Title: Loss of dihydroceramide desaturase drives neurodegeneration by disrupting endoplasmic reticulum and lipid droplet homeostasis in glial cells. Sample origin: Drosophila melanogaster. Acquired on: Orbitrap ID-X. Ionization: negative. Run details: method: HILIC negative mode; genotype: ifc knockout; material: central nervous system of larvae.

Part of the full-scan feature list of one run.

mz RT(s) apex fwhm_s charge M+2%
339.928 30 2.1e3 15 - -
127.015 30 1.9e3 13 - -
215.056 30 1.8e3 34 - -
119.025 32 2.0e4 42 - -
130.931 32 2.0e4 26 - -
166.052 32 1.9e4 55 - -
135.943 32 1.5e4 9 1 36
276.932 32 8.1e3 30 - -
235.954 32 7.1e3 30 - -
97.040 32 6.8e3 26 - -
336.899 32 6.4e3 24 1 -
74.024 32 5.4e3 34 - -
110.025 32 4.5e3 9 - -
171.103 32 4.2e3 26 - -
155.046 32 4.2e3 19 - -
142.041 32 3.4e3 26 - -
119.024 32 2.8e3 34 - -
144.020 32 2.7e3 13 - -
110.940 32 2.6e3 15 - -
115.051 32 2.4e3 34 - -
273.077 32 2.1e3 30 - -
132.030 32 2.0e3 7 - -
107.024 32 2.0e3 34 - -
138.019 32 1.9e3 32 - -
80.964 32 1.9e3 32 - -
90.010 33 1.4e4 44 - -
172.958 33 9.8e3 21 - -
258.921 33 6.3e3 28 - -
111.937 33 4.5e3 15 - -
98.024 33 3.6e3 34 - -
132.057 33 3.3e3 13 - -
99.045 33 3.0e3 13 - -
90.009 33 2.9e3 34 - -
185.082 33 2.6e3 13 - -
257.925 33 2.4e3 22 - -
298.914 33 2.2e3 32 - -
141.030 35 5.0e3 15 - -
118.041 35 4.5e3 21 - -
74.991 35 2.3e3 15 - -
170.997 37 5.8e3 7 - -
101.061 37 5.3e3 30 - -
154.026 37 4.0e3 11 - -
136.948 37 3.3e3 9 - -
81.046 37 3.1e3 13 - -
153.030 37 2.8e3 34 - -
113.061 37 2.7e3 11 - -
275.936 37 2.5e3 32 - -
155.071 37 2.5e3 34 - -
202.062 37 2.3e3 28 - -
162.067 37 2.3e3 21 - -
440.874 37 2.1e3 19 - -
123.020 37 1.8e3 34 - -
109.942 39 1.2e4 33 - -
195.906 43 3.0e3 30 - -
110.940 43 2.8e3 9 - -
94.030 43 2.3e3 11 - -
77.014 43 1.8e3 9 - -
116.025 45 1.5e4 42 - -
68.013 45 1.1e4 17 - -
167.058 45 6.8e3 35 - -
129.055 46 1.1e4 9 - -
88.004 46 8.6e3 45 - -
98.025 48 2.4e4 42 - -
121.041 48 2.4e4 40 - -
113.036 48 2.3e4 54 - -
209.155 48 1.9e4 10 - -
80.965 48 1.9e4 45 - -
134.047 48 1.8e4 40 - -
116.934 48 1.7e4 45 - -
138.031 48 1.5e4 42 - -
114.020 48 1.3e4 45 - -
132.929 48 1.3e4 40 - -
120.056 48 1.2e4 12 - -
114.056 48 1.0e4 24 - -
117.019 48 1.0e4 17 - -
283.138 48 9.5e3 7 - -
273.134 48 9.2e3 15 - -
73.029 48 8.4e3 47 - -
137.035 48 7.7e3 24 - -
139.938 48 7.2e3 23 - -
378.745 50 2.4e4 7 - -
754.464 50 2.3e4 8 - -
243.160 50 2.3e4 10 - -
87.009 50 2.3e4 29 - -
205.160 50 2.2e4 7 - -
157.052 50 2.1e4 23 - -
313.238 50 2.1e4 7 - -
107.025 50 1.9e4 49 - -
121.029 50 1.8e4 14 - -
282.247 50 1.6e4 12 - -
356.171 50 1.5e4 7 - -
82.030 50 1.3e4 45 - -
123.902 50 1.2e4 14 - -
162.982 50 1.2e4 14 - -
89.024 50 1.1e4 13 - -
101.061 50 1.1e4 10 - -
295.228 50 1.0e4 13 - -
74.991 50 9.7e3 12 - -
162.031 50 9.2e3 12 - -
95.979 50 9.2e3 10 - -
